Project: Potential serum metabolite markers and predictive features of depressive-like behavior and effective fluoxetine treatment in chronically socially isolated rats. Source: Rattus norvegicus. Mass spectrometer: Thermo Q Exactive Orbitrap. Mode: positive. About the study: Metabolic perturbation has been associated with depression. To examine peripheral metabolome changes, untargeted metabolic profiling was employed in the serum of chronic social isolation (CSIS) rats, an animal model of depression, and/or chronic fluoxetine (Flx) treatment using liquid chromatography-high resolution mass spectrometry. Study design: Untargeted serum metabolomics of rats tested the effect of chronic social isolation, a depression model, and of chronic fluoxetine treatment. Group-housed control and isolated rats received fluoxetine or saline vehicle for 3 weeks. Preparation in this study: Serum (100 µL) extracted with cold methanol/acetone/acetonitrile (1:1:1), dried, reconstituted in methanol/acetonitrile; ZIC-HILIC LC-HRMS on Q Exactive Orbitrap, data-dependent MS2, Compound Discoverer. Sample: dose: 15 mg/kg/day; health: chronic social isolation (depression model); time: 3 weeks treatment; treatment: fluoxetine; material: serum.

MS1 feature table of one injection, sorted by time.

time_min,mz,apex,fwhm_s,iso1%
5.52,68.0495,1.9e4,106,-
5.58,132.1017,8.4e5,33,-
5.58,90.0548,4.6e5,17,-
5.58,108.0680,3.8e5,303,-
5.58,180.0651,3.2e5,17,-
5.58,200.1641,3.0e5,30,-
5.58,242.0321,2.8e5,17,-
5.58,585.2693,2.7e5,17,33
5.58,82.0480,2.6e5,36,-
5.58,128.0704,2.0e5,23,-
5.58,72.0807,1.6e5,83,-
5.58,394.1697,1.0e5,17,-
5.58,294.1265,9.2e4,17,-
5.58,484.4350,7.6e4,13,-
5.58,278.2318,6.1e4,13,-
5.58,151.0962,5.2e4,109,-
5.58,86.0234,2.7e4,159,-
5.58,165.0908,2.5e4,20,-
5.58,256.1092,2.5e4,20,-
5.58,197.0917,2.4e4,30,-
5.58,148.0601,2.1e4,33,-
5.63,162.0547,8.1e5,20,9
5.63,116.0704,7.2e5,116,-
5.63,74.0963,5.9e5,43,-
5.63,170.1172,2.2e5,56,10
5.63,126.0217,1.9e5,17,-
5.63,182.0479,1.3e5,20,-
5.63,766.3093,6.2e4,13,-
5.63,204.0296,5.9e4,13,-
5.63,250.0374,5.8e4,20,-
5.63,199.0744,4.2e4,17,-
5.63,482.4190,3.9e4,13,-
5.63,184.0365,3.9e4,13,-
5.63,172.0423,3.8e4,33,-
5.63,257.1124,3.1e4,37,-
5.63,99.0632,2.0e4,79,-
5.69,448.3410,1.4e6,13,26
5.69,454.3881,2.6e5,17,34
5.69,456.4041,1.3e5,13,-
5.69,111.0915,7.2e4,23,-
5.69,498.3234,5.5e4,17,-
5.69,556.3293,4.8e4,23,-
5.69,263.9930,4.6e4,17,-
5.69,263.0869,4.2e4,26,-
5.69,81.0467,3.7e4,23,-
5.69,280.0477,3.2e4,17,-
5.69,226.1797,2.7e4,23,-
5.69,202.1797,2.5e4,46,-
5.69,199.1800,2.4e4,96,-
5.69,105.9532,2.4e4,109,-
5.69,200.0915,2.1e4,27,-
5.74,163.0862,7.8e5,13,-
5.74,88.0391,6.7e5,30,-
5.74,84.0572,5.6e5,33,-
5.74,233.1127,3.5e5,20,10
5.74,452.3723,3.2e5,13,32
5.74,146.0598,1.9e5,13,-
5.74,310.1297,1.6e5,17,-
5.74,123.0914,1.5e5,17,-
5.74,480.2766,1.2e5,17,34
5.74,450.3579,1.0e5,17,37
5.74,134.0267,7.5e4,17,-
5.74,498.2875,6.4e4,20,-
5.74,809.4427,5.1e4,13,-
5.74,446.3247,4.9e4,10,-
5.74,440.3721,4.8e4,13,-
5.74,137.0456,4.4e4,30,-
5.74,445.2865,3.6e4,20,-
5.74,538.2795,3.0e4,23,-
5.74,178.1222,2.3e4,136,-
5.74,105.0445,2.0e4,76,-
5.80,191.0771,1.4e6,13,5
5.80,210.0757,7.2e5,17,11
5.80,182.1536,5.9e5,17,11
5.80,533.3243,5.8e5,17,29
5.80,213.0590,5.3e5,13,-
5.80,338.1653,4.9e5,17,-
5.80,90.0548,4.5e5,20,-
5.80,148.0713,1.7e5,13,-
5.80,350.1200,1.3e5,20,-
5.80,516.2978,1.2e5,17,39
5.80,131.0449,1.1e5,13,-
5.80,208.0965,9.1e4,23,-
5.80,162.0910,5.2e4,23,-
5.80,292.1184,4.0e4,23,-
5.80,81.0427,3.4e4,27,-
5.85,414.3567,3.1e5,13,25
5.85,412.3411,9.1e4,13,-
5.85,85.0276,5.8e4,36,-
5.85,139.1227,2.2e4,17,-
5.85,348.3101,2.0e4,20,-
5.91,127.0500,3.0e5,20,-
5.91,422.3250,1.6e5,20,23
5.91,209.1282,2.5e4,20,-
5.96,398.3255,1.5e6,13,23
5.96,531.3084,5.9e5,13,34
5.96,514.2820,4.0e5,13,28
5.96,147.0914,3.7e5,13,-
5.96,181.0790,1.7e5,13,-
5.96,63.2740,1.3e5,13,-
5.96,350.2318,6.7e4,13,-
5.96,83.0803,6.1e4,17,-
5.96,165.0467,5.7e4,13,-
5.96,384.3095,4.4e4,17,-
5.96,60.0809,4.3e4,96,-
5.96,249.1339,3.6e4,17,-
5.96,135.0914,3.4e4,40,-
5.96,85.0258,3.3e4,20,-
5.96,326.3772,3.1e4,56,-
6.02,271.0916,1.3e6,13,11
6.02,396.3099,4.3e5,17,25
6.02,386.3253,3.8e5,13,23
6.02,84.0806,3.2e5,148,-
6.02,394.2940,2.0e5,17,33
6.02,807.4281,7.7e4,17,-
6.02,270.2053,5.9e4,13,-
6.02,256.2264,4.9e4,20,-
6.02,154.1223,4.8e4,17,-
6.08,219.0971,1.3e6,20,10
6.08,368.2784,1.0e6,13,22
6.08,308.2210,3.3e5,13,-
6.08,130.0496,3.1e5,23,-
6.08,118.1224,1.8e5,26,-
6.08,294.1367,1.6e5,26,-
6.08,146.1172,1.5e5,17,-
6.08,184.0600,1.4e5,20,-
6.08,185.0706,1.4e5,17,-
6.08,492.1850,1.3e5,13,-
6.08,294.1403,1.1e5,23,-
6.08,294.1762,5.7e4,17,-
6.08,300.1675,4.9e4,26,-
6.08,171.0760,4.4e4,49,-
6.08,141.0655,4.0e4,17,-
6.08,283.1605,3.7e4,43,-
6.08,155.0812,3.3e4,17,-
6.08,222.1486,2.8e4,50,-
6.13,301.1710,1.2e6,26,6
6.13,276.1433,7.7e5,26,12
6.13,174.1121,5.3e5,23,10
6.13,316.1358,4.4e5,26,13
6.13,128.1067,4.3e5,23,7
6.13,358.2940,2.0e5,13,-
6.13,258.1328,1.6e5,23,-
6.13,325.0519,1.6e5,30,-
6.13,230.1382,1.4e5,23,-
6.13,156.0652,8.6e4,17,-
6.13,248.1484,7.7e4,23,-
6.13,73.5372,7.1e4,26,-
6.13,466.1738,6.0e4,23,-
6.13,356.2786,5.3e4,13,-
6.13,202.0706,4.5e4,26,-
6.13,323.1528,4.1e4,26,-
6.13,198.1121,3.9e4,56,-
6.13,297.1435,2.4e4,17,-
6.18,113.1071,1.1e6,20,7
6.18,83.0517,1.2e5,40,-
6.18,320.1516,1.1e5,13,-
6.18,315.0932,4.2e4,17,-
6.18,167.1176,3.4e4,26,-
6.18,181.1292,3.0e4,20,-
6.18,168.1380,2.2e4,36,-
6.18,144.1745,2.0e4,26,-
6.18,109.0758,1.9e4,26,-
6.24,60.0446,9.0e5,161,-
6.24,342.2628,5.0e5,13,20
6.24,365.1908,1.1e5,13,-
6.24,202.1434,6.4e4,16,-
6.24,168.1016,5.9e4,16,-
6.24,290.2682,3.9e4,23,-
6.24,209.1379,3.3e4,129,-
6.24,212.1276,2.7e4,20,-
6.30,176.1278,1.1e6,13,7
6.30,221.0359,4.6e5,16,14
6.30,150.0911,2.4e5,26,-
6.30,156.1380,1.8e5,20,-
6.30,330.2629,5.4e4,20,-
6.30,186.0671,4.9e4,16,-
6.30,122.0841,3.1e4,139,-
6.30,321.1259,2.6e4,13,-
6.35,84.0805,5.1e5,20,-
6.35,373.1095,2.6e5,13,-
6.35,368.1546,2.0e5,13,-
6.35,258.2056,1.6e5,23,-
6.35,174.1485,1.1e5,16,-
6.35,269.0946,8.0e4,16,-
6.35,328.2474,7.1e4,16,-
6.35,340.2470,5.9e4,17,-
6.35,742.5342,4.2e4,30,54
6.35,467.3001,4.0e4,20,-
6.35,85.0395,3.3e4,36,-
6.35,80.0367,2.8e4,40,-
6.35,251.1846,2.8e4,13,-
6.35,214.1433,2.8e4,49,-
6.35,154.0858,2.6e4,16,-
6.35,352.3198,2.3e4,119,-
6.40,316.2473,1.5e6,13,17
6.40,84.0572,8.0e5,40,-
6.40,211.0693,6.2e5,16,11
6.40,116.1068,4.8e5,17,-
6.40,348.1211,1.8e5,13,-
6.40,124.0867,1.3e5,13,-
6.40,175.0862,8.8e4,20,-
6.40,212.1487,4.4e4,53,-
6.40,716.5191,4.3e4,17,-
6.40,238.1111,4.3e4,39,-
6.40,740.5184,4.2e4,20,-
6.40,752.5556,3.9e4,16,-
6.40,144.1380,3.7e4,46,-
6.40,143.1177,3.6e4,33,-
6.40,96.0441,3.3e4,20,-
6.40,199.1801,2.5e4,20,-
6.40,750.5395,2.3e4,13,-
6.40,112.0392,2.0e4,26,-
6.46,314.2316,1.5e6,16,19
6.46,398.0530,2.5e5,13,-
6.46,191.0618,2.0e5,16,-
6.46,160.0965,1.9e5,13,-
6.46,141.0098,1.8e5,13,-
6.46,381.0263,1.3e5,10,-
6.46,125.1071,1.0e5,26,-
6.46,193.0589,5.9e4,13,-
6.46,255.0908,3.8e4,17,-
6.46,63.5224,3.5e4,23,-
6.46,294.2266,3.3e4,96,-
6.46,304.2989,2.8e4,36,-
6.51,480.2766,1.5e6,13,28
6.51,516.2978,1.0e6,13,33
6.51,158.1536,3.5e5,16,-
6.51,498.2870,2.1e5,13,-
6.51,538.2797,1.9e5,13,-
6.51,256.1005,5.1e4,30,-
6.51,201.1675,4.2e4,23,-
6.51,124.0880,2.0e4,36,-
6.57,436.1590,7.8e5,10,-
6.57,193.0411,4.3e5,13,-
6.57,358.1849,2.7e5,13,-
6.57,195.0382,1.8e5,13,-
6.57,157.0604,1.7e5,16,-
6.57,210.0868,1.5e5,23,-
6.57,188.0702,1.4e5,10,-
6.57,111.0550,1.1e5,20,-
6.57,97.0758,1.1e5,13,-
6.57,328.3202,9.3e4,33,-
6.57,172.0964,9.3e4,20,-
6.57,172.1327,9.1e4,13,-
6.57,141.1132,8.1e4,63,-
6.57,542.1413,8.0e4,20,-
6.57,61.0413,7.5e4,53,-
6.57,288.1546,6.3e4,16,-
6.57,170.0961,4.9e4,225,-
6.57,690.5037,4.3e4,23,-
6.57,130.0609,3.9e4,49,-
6.57,152.1068,3.8e4,56,-
6.57,154.0495,3.6e4,36,-
6.57,142.0860,3.5e4,59,-
6.57,129.1384,3.1e4,99,-
6.57,124.0584,2.8e4,83,-
6.62,177.0462,1.6e6,13,14
6.62,205.0410,1.2e6,13,11
6.62,166.0415,1.0e6,26,10
6.62,125.0150,9.5e5,26,9
6.62,166.0857,9.2e5,16,11
6.62,120.0805,8.5e5,16,8
6.62,151.0306,8.4e5,16,8
6.62,116.0704,7.8e5,73,7
6.62,83.0578,7.5e5,30,-
6.62,303.0701,6.4e5,46,14
6.62,223.0515,6.0e5,20,13
6.62,242.1743,5.4e5,10,-
6.62,222.0675,4.7e5,16,12
6.62,127.0387,4.2e5,30,-
6.62,142.0774,4.0e5,13,15
6.62,64.0158,3.9e5,43,-
6.62,312.1101,3.9e5,16,11
6.62,138.9946,3.9e5,20,-
6.62,222.0967,3.3e5,16,-
6.62,139.1188,3.3e5,16,-
6.62,218.1382,3.1e5,16,-
6.62,115.0541,3.0e5,16,-
6.62,141.0695,2.9e5,16,-
6.62,358.1120,2.8e5,13,-
6.62,142.1224,2.8e5,13,-
6.62,105.0422,2.7e5,122,-
6.62,220.0811,2.7e5,16,-
6.62,204.0862,2.6e5,20,-
6.62,514.2821,2.5e5,13,-
6.62,182.0808,2.5e5,16,-
6.62,156.1378,2.4e5,10,-
6.62,351.0158,2.3e5,13,-
6.62,163.0305,2.3e5,16,-
6.62,531.3084,2.3e5,13,-
6.62,162.0757,1.9e5,16,-
6.62,116.0619,1.8e5,16,-
6.62,236.0831,1.7e5,26,-
6.62,72.0807,1.7e5,66,-
6.62,170.1172,1.5e5,30,-
6.62,117.0696,1.4e5,16,-
6.62,176.1130,1.3e5,16,-
6.62,128.0618,1.3e5,23,-
6.62,312.2161,1.3e5,20,-
6.62,179.0253,1.2e5,20,-
6.62,181.0410,9.7e4,23,-
6.62,140.9913,9.6e4,13,-
6.62,241.0758,9.2e4,16,-
6.62,152.0257,9.2e4,13,-
6.62,60.0186,9.1e4,13,-
6.62,172.9559,8.8e4,20,-
6.62,129.1043,8.7e4,16,-
6.62,289.1536,7.5e4,10,-
6.62,126.0339,6.8e4,26,-
6.62,165.0276,6.8e4,13,-
6.62,148.0600,6.3e4,13,-
6.62,474.2897,6.2e4,36,-
6.62,162.0225,6.2e4,13,-
6.62,257.1126,5.7e4,23,-
6.62,155.1176,5.7e4,53,-
6.62,176.0372,5.7e4,33,-
6.62,188.0914,5.5e4,23,-
6.62,170.0722,5.4e4,16,-
6.62,109.0758,5.3e4,20,-
6.62,238.0805,4.4e4,33,-
6.62,251.0478,4.3e4,13,-
6.62,300.2159,4.2e4,16,-
6.62,228.1588,4.2e4,59,-
6.62,149.0148,3.9e4,16,-
6.62,170.0808,3.4e4,20,-
6.62,160.0602,3.4e4,20,-
6.62,73.0759,2.5e4,26,-
6.68,224.0945,5.5e5,13,-
6.68,166.0530,4.7e5,13,-
6.68,188.1277,4.4e5,20,-
6.68,213.1229,3.7e5,20,-
6.68,200.1641,3.5e5,30,-
6.68,122.0267,2.9e5,16,-
6.68,130.1224,2.0e5,10,-
6.68,139.0499,1.5e5,23,-
6.68,213.9824,1.4e5,20,-
6.68,435.2048,1.1e5,16,-
6.68,126.0217,7.2e4,16,-
6.68,199.9748,4.8e4,29,-
6.68,150.0579,4.6e4,33,-
6.73,365.2425,1.5e6,13,-
6.73,184.0635,1.1e6,13,-
6.73,218.1131,7.6e5,13,-
6.73,201.0866,4.9e5,13,16
6.73,159.0761,3.7e5,13,-
6.73,216.1589,3.5e5,13,-
6.73,456.3306,3.0e5,13,-
6.73,158.1172,2.2e5,20,-
6.73,88.1118,1.2e5,46,-
6.73,162.1121,1.2e5,20,-
6.73,83.0790,9.3e4,33,-
6.73,69.0447,8.4e4,53,-
6.73,114.0548,6.7e4,23,-
6.73,205.0968,5.3e4,13,-
6.73,60.0558,3.9e4,40,-
6.79,286.2005,5.7e5,13,-
6.79,298.2733,2.3e5,10,-
6.79,271.0919,1.2e5,13,-
6.79,827.5895,1.2e5,10,-
6.79,201.9905,5.9e4,56,-
6.79,156.1016,5.9e4,20,-
6.79,75.0997,3.6e4,89,-
6.79,63.0440,3.3e4,27,-
6.84,776.5569,8.9e5,10,52
6.84,130.0860,6.3e5,168,-
6.84,458.1773,4.4e5,13,30
6.84,302.2140,4.0e5,13,-
6.84,804.5889,3.9e5,10,-
6.84,806.6032,2.6e5,10,60
6.84,390.3357,2.5e5,20,-
6.84,808.6188,2.2e5,17,49
6.84,274.2004,1.6e5,20,-
6.84,272.1850,1.2e5,30,-
6.84,371.3702,6.3e4,56,-
6.84,110.5215,4.8e4,43,-
6.84,322.0915,4.7e4,13,-
6.84,217.1544,3.8e4,14,-
6.84,808.5450,3.6e4,27,-
6.90,750.5414,1.5e6,14,45
6.90,302.3046,1.1e6,10,20
6.90,780.5882,8.3e5,14,44
6.90,748.5256,8.0e5,14,41
6.90,778.5718,4.6e5,14,47
6.90,300.1984,2.8e5,10,-
6.90,83.0511,1.4e5,27,-
6.90,83.0802,1.1e5,24,-
6.90,83.0452,7.6e4,27,-
6.90,766.5709,4.2e4,17,-
6.90,790.5344,3.5e4,27,-
6.90,87.0550,3.0e4,17,-
6.95,724.5257,7.3e5,14,49
6.95,887.5615,6.6e5,17,44
6.95,516.2979,3.3e5,10,-
6.95,262.1279,3.2e5,14,-
6.95,286.1521,2.3e5,17,-
6.95,890.5727,1.6e5,17,53
6.95,480.2768,1.3e5,14,-
6.95,160.0965,1.2e5,20,-
6.95,83.0394,8.5e4,37,-
